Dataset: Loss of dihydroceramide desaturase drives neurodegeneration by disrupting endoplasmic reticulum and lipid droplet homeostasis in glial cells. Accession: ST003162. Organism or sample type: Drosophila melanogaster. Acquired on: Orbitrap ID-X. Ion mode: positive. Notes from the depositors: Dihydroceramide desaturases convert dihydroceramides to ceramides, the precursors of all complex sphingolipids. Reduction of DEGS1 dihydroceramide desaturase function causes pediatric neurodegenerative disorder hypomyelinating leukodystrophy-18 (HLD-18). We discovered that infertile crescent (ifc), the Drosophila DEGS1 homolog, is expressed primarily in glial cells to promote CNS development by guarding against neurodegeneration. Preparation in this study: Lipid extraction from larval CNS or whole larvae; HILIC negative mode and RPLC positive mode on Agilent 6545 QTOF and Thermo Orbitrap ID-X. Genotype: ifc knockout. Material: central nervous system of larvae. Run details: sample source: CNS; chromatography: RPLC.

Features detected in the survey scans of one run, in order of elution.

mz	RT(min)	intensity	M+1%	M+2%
720.492	16.65	3.2e4	-	-
965.296	16.66	1.7e5	85	77
736.609	16.66	7.8e4	-	-
709.581	16.66	7.1e4	31	-
919.487	16.66	3.6e4	-	-
930.518	16.66	3.5e4	-	-
399.770	16.67	4.5e4	-	-
880.541	16.67	3.1e4	-	-
708.577	16.68	1.8e5	-	-
737.612	16.68	4.5e4	-	-
632.528	16.68	3.3e4	-	-
440.863	16.71	3.6e4	-	-
795.574	16.72	5.6e4	-	-
577.469	16.72	4.2e4	-	-
694.496	16.72	4.7e4	43	-
506.470	16.72	3.0e4	-	-
796.076	16.74	4.8e4	-	-
708.511	16.74	4.1e4	63	-
605.550	16.75	7.1e4	-	-
814.547	16.75	5.9e4	-	-
784.586	16.75	3.7e4	87	-
837.624	16.75	3.5e4	-	-
829.511	16.76	3.4e4	-	-
834.523	16.76	1.8e5	-	-
845.657	16.76	1.6e5	30	-
866.541	16.76	8.0e4	-	-
988.505	16.76	4.5e4	58	-
891.679	16.76	3.6e4	53	-
877.664	16.76	3.6e4	72	-
576.499	16.76	3.4e4	-	-
1022.494	16.76	3.3e4	-	-
1010.485	16.77	3.8e4	-	-
835.617	16.78	1.5e5	65	-
887.721	16.78	1.2e5	-	-
1006.528	16.78	1.1e5	66	19
870.553	16.78	9.1e4	54	-
828.508	16.78	4.4e4	-	-
1000.512	16.78	4.1e4	-	-
917.639	16.78	3.7e4	-	-
606.554	16.78	3.0e4	-	-
876.570	16.78	1.4e5	-	-
824.556	16.78	1.3e5	50	24
873.705	16.78	1.2e5	63	-
552.635	16.78	1.1e5	-	-
809.084	16.78	1.0e5	26	-
835.526	16.78	8.3e4	-	-
842.671	16.78	8.1e4	63	-
887.543	16.78	5.7e4	62	-
907.556	16.78	4.9e4	-	-
962.564	16.78	4.6e4	55	-
908.554	16.78	4.6e4	-	-
909.533	16.78	3.9e4	-	-
849.519	16.78	3.8e4	-	-
748.585	16.78	3.7e4	-	-
955.530	16.78	3.5e4	-	-
906.557	16.78	3.0e4	-	-
984.546	16.79	1.7e5	63	24
1238.853	16.79	4.1e4	-	-
1280.918	16.79	3.0e4	-	-
806.075	16.79	3.0e4	-	-
888.724	16.79	6.6e4	45	-
978.537	16.79	4.4e4	49	-
938.540	16.79	4.4e4	-	-
780.574	16.79	3.6e4	70	-
944.557	16.79	3.2e4	-	-
797.591	16.80	4.4e4	140	-
759.566	16.81	1.4e5	-	-
714.504	16.81	9.3e4	47	-
877.573	16.81	8.9e4	-	-
1028.510	16.81	6.1e4	43	-
694.529	16.81	6.1e4	-	-
1306.892	16.81	4.9e4	81	43
895.567	16.81	4.8e4	-	-
811.592	16.81	4.6e4	-	-
810.557	16.81	4.5e4	-	-
916.636	16.81	4.1e4	-	-
1250.879	16.81	3.7e4	110	62
908.057	16.81	3.4e4	-	-
736.487	16.81	3.3e4	-	-
1216.749	16.81	1.6e5	44	-
1199.772	16.81	1.6e5	70	35
1264.895	16.81	1.5e5	87	-
1278.911	16.82	6.3e4	88	-
1215.746	16.83	1.8e5	-	-
1266.902	16.83	4.9e4	-	-
1218.754	16.83	3.1e4	-	-
816.574	16.85	9.0e4	59	19
700.234	16.86	1.8e5	64	-
687.559	16.86	1.3e5	49	-
690.563	16.86	1.1e5	-	-
711.541	16.87	4.9e4	52	-
440.863	16.87	3.8e4	-	-
728.265	16.87	3.3e4	69	36
702.232	16.88	5.9e4	49	-
724.525	16.88	5.3e4	-	-
418.881	16.88	4.0e4	-	-
673.543	16.89	1.6e5	42	10
666.567	16.89	1.5e5	51	11
638.535	16.89	1.4e5	-	-
708.614	16.89	5.6e4	46	-
631.496	16.89	5.4e4	-	-
586.438	16.89	4.6e4	-	-
643.491	16.89	4.0e4	-	-
644.494	16.89	3.4e4	-	-
691.566	16.89	3.0e4	-	-
982.429	16.90	4.3e4	-	-
847.479	16.90	1.3e5	48	19
960.447	16.90	7.2e4	48	-
639.539	16.90	6.8e4	20	-
938.465	16.91	1.0e5	-	-
825.497	16.91	1.0e5	50	14
792.461	16.92	3.8e4	-	-
954.431	16.92	3.8e4	-	-
819.480	16.92	1.1e5	-	-
932.451	16.92	4.5e4	-	-
656.583	16.92	4.0e4	-	-
290.269	16.92	3.8e4	-	-
808.495	16.92	3.1e4	-	-
1209.749	16.92	3.1e4	-	-
1480.030	16.93	2.2e5	-	-
844.653	16.93	1.7e5	50	16
917.487	16.93	1.0e5	-	-
1118.759	16.93	6.8e4	-	-
841.463	16.93	6.4e4	-	-
665.583	16.93	6.2e4	-	-
831.492	16.93	4.9e4	-	-
939.469	16.93	4.6e4	-	-
893.674	16.93	4.6e4	-	-
892.459	16.93	3.8e4	-	-
1198.256	16.93	3.5e4	-	-
1188.770	16.93	3.4e4	-	-
772.586	16.93	3.3e4	-	-
1200.830	16.93	3.1e4	-	-
787.514	16.93	3.0e4	-	-
652.484	16.94	4.7e4	-	-
1172.800	16.94	3.6e4	-	-
820.482	16.94	3.6e4	-	-
1111.278	16.94	3.5e4	-	-
1096.276	16.95	2.1e5	106	-
1481.034	16.95	2.0e5	-	-
757.497	16.95	2.0e5	-	-
916.483	16.95	1.9e5	-	-
1108.270	16.95	1.2e5	-	-
1478.113	16.95	1.2e5	-	-
764.508	16.95	1.1e5	-	-
1474.017	16.95	1.1e5	108	-
830.489	16.95	1.0e5	-	-
1467.035	16.95	1.0e5	-	-
1467.536	16.95	7.7e4	34	-
824.557	16.95	7.3e4	-	-
786.513	16.95	6.8e4	-	-
1477.023	16.95	6.1e4	146	-
777.612	16.95	5.2e4	-	-
887.721	16.95	4.6e4	-	-
1187.265	16.95	4.5e4	-	-
918.490	16.95	3.6e4	-	-
1206.742	16.95	3.3e4	-	-
746.569	16.95	3.2e4	-	-
1496.003	16.95	3.2e4	114	-
826.480	16.95	3.0e4	-	-
1456.545	16.96	7.8e4	-	-
800.616	16.96	7.5e4	35	-
520.436	16.96	4.2e4	-	-
865.650	16.96	4.0e4	-	-
308.295	16.96	3.9e4	-	-
804.622	16.96	1.2e5	-	-
1107.267	16.96	6.9e4	-	-
732.553	16.97	1.8e5	58	-
824.472	16.97	1.7e5	40	-
791.627	16.97	1.7e5	53	-
1107.768	16.97	1.5e5	33	-
1447.057	16.97	1.4e5	156	-
1469.038	16.97	1.3e5	114	-
737.511	16.97	1.3e5	94	-
1482.037	16.97	1.2e5	-	-
892.671	16.97	1.2e5	-	-
1436.568	16.97	1.1e5	71	-
1479.117	16.97	1.0e5	49	-
576.465	16.97	1.0e5	-	-
1478.026	16.97	9.8e4	51	-
1466.032	16.97	7.9e4	128	-
1187.767	16.97	7.8e4	-	-
758.497	16.97	6.6e4	-	-
1480.532	16.97	6.3e4	27	-
548.467	16.97	6.0e4	-	-
1478.528	16.97	5.8e4	-	-
618.513	16.97	5.5e4	-	-
784.585	16.97	5.1e4	-	-
1199.260	16.97	4.9e4	-	-
531.351	16.97	4.8e4	-	-
772.586	16.97	4.3e4	-	-
820.460	16.97	4.3e4	-	-
1488.013	16.97	3.5e4	117	-
580.528	16.97	3.3e4	-	-
719.571	16.97	1.8e5	-	-
1459.553	16.97	1.3e5	39	-
1097.278	16.97	1.2e5	-	-
866.655	16.97	3.5e4	-	-
1476.023	16.98	6.7e4	-	-
1468.036	16.98	5.9e4	-	-
1455.040	16.98	5.7e4	156	-
1110.275	16.98	5.1e4	154	-
1457.045	16.98	4.0e4	-	-
579.526	16.99	1.8e5	-	-
833.673	16.99	6.8e4	70	-
812.615	16.99	4.7e4	-	-
1118.257	16.99	3.9e4	-	-
210.134	16.99	1.3e5	-	-
1097.781	16.99	6.8e4	-	-
403.233	16.99	3.9e4	-	-
638.608	16.99	3.0e4	-	-
526.519	17.00	3.3e4	-	-
1496.000	17.00	3.3e4	-	-
1188.269	17.01	5.4e4	-	-
719.482	17.01	3.4e4	-	-
842.466	17.01	3.0e4	-	-
787.514	17.01	2.9e4	-	-
779.480	17.02	3.5e4	-	-
1198.757	17.03	5.4e4	-	-
939.469	17.03	4.6e4	-	-
1209.749	17.03	3.6e4	-	-
954.431	17.04	3.5e4	-	-
847.479	17.04	1.3e5	-	-
778.476	17.04	7.9e4	-	-
665.555	17.04	7.3e4	-	-
734.629	17.04	4.9e4	57	-
960.447	17.04	4.7e4	53	-
1471.557	17.04	4.2e4	90	-
1200.833	17.04	3.5e4	64	-
798.645	17.05	7.6e4	53	-
461.273	17.05	3.9e4	-	-
780.574	17.05	3.8e4	35	-
220.935	17.05	3.8e4	-	-
826.501	17.05	3.5e4	-	-
892.459	17.05	3.3e4	-	-
541.538	17.05	3.0e4	-	-
692.582	17.06	8.9e4	50	-
664.551	17.06	1.6e5	-	-
1098.801	17.07	6.7e4	-	-
1071.773	17.07	3.6e4	-	-
1484.064	17.08	1.7e5	98	46
816.574	17.10	3.6e4	-	-
666.639	17.10	2.2e5	51	-
745.516	17.10	1.1e5	-	-
921.520	17.10	7.9e4	-	-
1497.573	17.10	4.6e4	115	-
432.388	17.10	3.9e4	-	-
227.175	17.10	3.1e4	-	-
726.543	17.11	1.8e5	52	-
817.642	17.11	1.4e5	-	-
802.607	17.11	9.5e4	-	-
1237.280	17.11	3.2e4	-	-
801.611	17.11	3.1e4	-	-
1226.791	17.12	7.9e4	-	-
1227.293	17.12	5.3e4	-	-
1070.770	17.12	5.1e4	-	-
1099.805	17.12	3.9e4	45	-
1488.599	17.12	3.2e4	-	-
1226.290	17.12	3.0e4	-	-
942.499	17.12	1.7e5	-	-
856.505	17.12	9.1e4	-	-
605.541	17.12	6.8e4	-	-
763.527	17.12	5.2e4	139	-
812.528	17.12	4.8e4	46	-
1149.297	17.12	3.9e4	113	-
581.561	17.12	3.6e4	-	-
876.531	17.12	3.5e4	-	-
769.585	17.12	3.0e4	61	-
788.590	17.13	1.7e5	45	-
818.645	17.13	6.4e4	-	-
803.610	17.13	4.9e4	-	-
1146.289	17.13	4.7e4	139	-
668.647	17.13	3.1e4	-	-
769.545	17.13	9.5e4	15	-
1135.299	17.13	6.1e4	147	-
859.690	17.13	3.9e4	65	-
790.524	17.14	8.4e4	-	-
818.477	17.14	4.1e4	-	-
850.488	17.15	1.4e5	39	11
744.626	17.15	4.4e4	-	-
1150.301	17.15	3.8e4	-	-
1245.764	17.15	3.3e4	-	-
1157.783	17.15	3.2e4	-	-
1248.773	17.15	3.0e4	85	-
920.517	17.15	1.5e5	-	-
943.502	17.15	7.9e4	-	-
1237.782	17.15	5.3e4	-	-
918.475	17.15	4.3e4	-	-
686.629	17.16	8.9e4	50	-
1238.284	17.16	3.4e4	-	-
663.553	17.16	2.9e4	-	-
846.475	17.17	4.1e4	-	-
804.490	17.17	9.9e4	48	-
696.650	17.17	5.7e4	50	-
851.513	17.18	9.2e4	48	-
867.478	17.18	5.7e4	52	-
980.447	17.18	4.1e4	51	-
935.465	17.18	3.8e4	-	-
873.495	17.19	1.6e5	53	17
964.481	17.19	1.2e5	46	-
845.496	17.19	7.1e4	52	-
958.468	17.19	5.5e4	49	-
986.463	17.19	7.8e4	52	-
1008.445	17.19	4.7e4	43	-
582.509	17.19	3.1e4	-	-
587.465	17.21	3.2e4	-	-
543.342	17.23	4.3e4	35	-
618.513	17.24	4.5e4	30	-
530.348	17.25	1.1e5	-	-
1495.087	17.25	4.9e4	38	-
473.265	17.25	3.2e4	-	-
1472.103	17.26	9.3e4	80	-
1435.119	17.26	6.0e4	79	39
572.395	17.27	4.1e4	-	-
829.679	17.29	1.5e5	57	-
812.511	17.29	4.2e4	42	65
661.538	17.29	3.4e4	52	-
815.663	17.29	1.7e5	45	16
587.540	17.29	1.2e5	40	14
857.500	17.29	9.7e4	45	-
926.504	17.29	7.5e4	-	-
1456.108	17.29	6.1e4	116	88
775.527	17.29	5.1e4	40	-
766.513	17.29	5.1e4	39	-
889.520	17.29	5.0e4	-	-
1494.084	17.29	4.6e4	-	-
834.493	17.29	4.5e4	45	-
1474.110	17.29	4.1e4	-	-
904.522	17.29	3.9e4	-	-
840.510	17.29	3.9e4	-	-
1478.090	17.29	3.2e4	125	86
803.526	17.29	3.2e4	-	-
550.556	17.30	1.6e5	36	-
684.614	17.30	9.9e4	47	-
1419.124	17.30	9.8e4	74	36
792.695	17.30	5.6e4	55	-
820.516	17.30	5.4e4	-	-
778.679	17.30	4.9e4	68	-
1441.106	17.30	4.5e4	89	48
656.582	17.30	4.2e4	43	-
948.486	17.31	4.5e4	59	-
726.661	17.31	3.7e4	66	-
697.609	17.31	4.8e4	53	-
970.468	17.31	4.5e4	40	-
683.593	17.31	4.4e4	-	-
770.569	17.31	3.5e4	47	-
927.508	17.31	3.4e4	-	-
797.509	17.31	3.4e4	-	-
911.502	17.32	3.6e4	-	-
732.553	17.35	1.6e5	44	13
622.540	17.35	1.2e5	39	-
594.509	17.35	9.1e4	40	-
664.587	17.35	4.6e4	47	-
599.465	17.35	5.5e4	-	-
600.468	17.37	5.1e4	-	-
754.619	17.38	7.0e4	46	-
418.881	17.39	4.2e4	-	-
608.525	17.45	5.2e4	-	-
440.863	17.45	3.0e4	-	-
255.945	17.47	3.0e4	-	-
746.606	17.48	7.5e4	53	-
690.603	17.50	4.0e4	44	-
242.917	17.51	1.0e5	-	-
220.935	17.51	1.2e5	-	-
752.601	17.51	1.1e5	-	-
625.480	17.51	8.9e4	37	11
620.525	17.51	8.8e4	37	-
648.556	17.51	8.1e4	42	-
730.619	17.52	2.2e5	50	-
753.604	17.53	5.0e4	26	-
1070.642	17.54	3.1e4	-	-
754.536	17.55	7.7e4	-	-
776.517	17.55	3.4e4	71	-
1043.312	17.55	4.4e4	-	-
1003.243	17.56	3.1e4	91	81
1040.315	17.57	1.8e5	71	48
755.539	17.57	3.8e4	-	-
1026.325	17.57	3.4e4	-	-
1039.314	17.57	1.6e5	-	-
866.265	17.57	7.6e4	55	-
1028.322	17.57	5.9e4	73	45
864.266	17.58	1.3e5	-	-
891.277	17.59	9.7e4	81	65
524.910	17.59	3.3e4	62	-
865.267	17.60	9.7e4	-	-
450.431	17.60	6.1e4	-	-
1048.813	17.60	4.1e4	-	-
641.655	17.61	4.1e4	-	-
762.601	17.63	1.6e5	44	-
559.517	17.63	1.3e5	-	-
627.640	17.63	7.9e4	37	14
584.573	17.63	5.3e4	41	-
522.525	17.63	4.0e4	42	-
684.614	17.63	4.0e4	38	-
305.912	17.63	3.0e4	-	-
585.593	17.64	3.0e4	-	-
678.543	17.65	1.2e5	42	10
770.569	17.65	8.7e4	45	12
327.895	17.65	5.7e4	-	-
581.573	17.65	5.6e4	-	-
